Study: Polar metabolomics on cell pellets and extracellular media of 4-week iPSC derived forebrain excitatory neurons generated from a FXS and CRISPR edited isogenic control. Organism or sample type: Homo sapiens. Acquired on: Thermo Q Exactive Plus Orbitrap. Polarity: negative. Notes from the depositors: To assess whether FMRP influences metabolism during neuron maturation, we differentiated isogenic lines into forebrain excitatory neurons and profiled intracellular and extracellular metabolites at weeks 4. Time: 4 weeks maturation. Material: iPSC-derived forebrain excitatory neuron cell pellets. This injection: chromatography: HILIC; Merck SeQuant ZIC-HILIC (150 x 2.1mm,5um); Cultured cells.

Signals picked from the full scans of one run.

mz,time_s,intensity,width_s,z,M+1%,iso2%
84.019,454,3.7e5,11,-,-,-
214.109,454,3.7e5,8,-,-,-
126.019,454,3.7e5,28,-,-,-
106.036,454,3.6e5,27,-,-,-
264.101,454,3.6e5,13,-,-,-
222.078,454,3.5e5,11,-,-,-
308.116,454,3.5e5,10,-,-,-
153.041,454,3.5e5,6,-,-,-
209.068,454,3.5e5,11,-,-,-
95.060,454,3.5e5,10,-,-,-
178.073,454,3.4e5,14,-,-,-
215.068,454,3.4e5,27,-,-,-
129.029,454,3.4e5,14,-,-,-
187.098,454,3.3e5,31,-,-,-
221.068,454,3.3e5,12,-,-,-
197.058,454,3.2e5,23,-,-,-
149.082,454,3.2e5,14,-,-,-
174.041,454,3.1e5,26,-,-,-
234.100,454,3.1e5,10,-,-,-
72.992,454,3.0e5,18,-,-,-
254.105,454,2.9e5,14,-,-,-
256.084,454,2.9e5,29,-,-,-
226.110,454,2.9e5,14,-,-,-
257.080,454,2.9e5,31,-,-,-
242.069,454,2.9e5,14,-,-,-
273.111,454,2.8e5,32,-,-,-
281.116,454,2.8e5,31,-,-,-
170.072,454,2.8e5,26,-,-,-
253.121,454,2.8e5,17,-,-,-
199.098,454,2.8e5,16,-,-,-
208.062,454,2.7e5,6,-,-,-
96.044,454,2.7e5,11,-,-,-
192.089,454,2.7e5,34,-,-,-
216.052,454,2.7e5,18,-,-,-
137.071,454,2.6e5,7,-,-,-
207.052,454,2.6e5,27,-,-,-
229.073,454,2.5e5,27,-,-,-
167.045,454,2.5e5,24,-,-,-
174.030,454,2.5e5,26,-,-,-
112.003,454,2.5e5,7,-,-,-
238.074,454,2.4e5,31,-,-,-
245.079,454,2.4e5,11,-,-,-
204.077,454,2.2e5,8,-,-,-
233.068,454,2.2e5,7,-,-,-
279.100,454,2.2e5,14,-,-,-
260.116,454,2.2e5,16,-,-,-
168.077,454,2.2e5,7,-,-,-
139.061,454,2.1e5,13,-,-,-
248.079,454,2.1e5,30,-,-,-
223.083,454,2.1e5,9,-,-,-
197.046,454,2.0e5,9,-,-,-
261.111,454,2.0e5,4,-,-,-
262.095,454,2.0e5,10,-,-,-
323.138,454,1.9e5,4,-,-,-
281.249,454,1.9e5,66,-,-,-
290.116,454,1.8e5,6,-,-,-
271.132,454,1.7e5,8,-,-,-
176.009,455,7.9e5,11,-,-,-
104.024,455,7.2e5,14,-,-,-
76.003,455,7.1e5,27,-,-,-
118.004,455,6.5e5,27,-,-,-
76.987,455,6.1e5,7,-,-,-
144.019,455,5.3e5,26,-,-,-
79.029,455,4.0e5,10,-,-,-
181.051,455,3.7e5,27,-,-,-
115.050,455,3.6e5,33,-,-,-
178.006,455,2.6e5,11,-,-,-
123.066,455,2.5e5,11,-,-,-
196.072,455,2.3e5,18,-,-,-
265.148,455,2.1e5,11,-,-,-
276.101,455,2.1e5,6,-,-,-
235.083,455,2.1e5,16,-,-,-
295.056,455,1.7e5,7,-,-,-
236.094,455,1.7e5,8,-,-,-
134.864,457,1.9e5,6,-,-,-
118.045,458,7.2e5,8,-,-,-
98.035,458,5.6e5,31,-,-,-
222.024,458,2.3e5,8,-,-,-
152.082,458,2.2e5,27,-,-,-
118.008,458,2.1e5,6,-,-,-
293.029,458,1.8e5,8,-,-,-
71.012,458,1.8e5,14,-,-,-
130.061,460,1.2e6,6,-,-,-
122.063,460,2.6e5,8,-,-,-
300.002,460,1.9e5,16,-,-,-
244.099,460,7.9e5,7,1,9,59
322.095,460,7.2e5,7,-,-,-
142.998,461,1.2e6,25,-,-,-
165.040,461,8.3e5,13,-,-,-
121.028,461,5.3e5,10,-,-,-
119.047,461,4.1e5,14,-,-,-
292.017,461,3.7e5,11,-,-,-
300.130,461,3.6e5,14,-,-,-
157.086,461,2.7e5,10,-,-,-
129.038,461,2.7e5,10,-,-,-
306.101,461,2.4e5,10,-,-,-
205.159,461,2.3e5,6,-,-,-
281.025,461,2.1e5,6,-,-,-
321.099,461,1.8e5,7,-,-,-
375.154,463,1.1e6,10,1,16,-
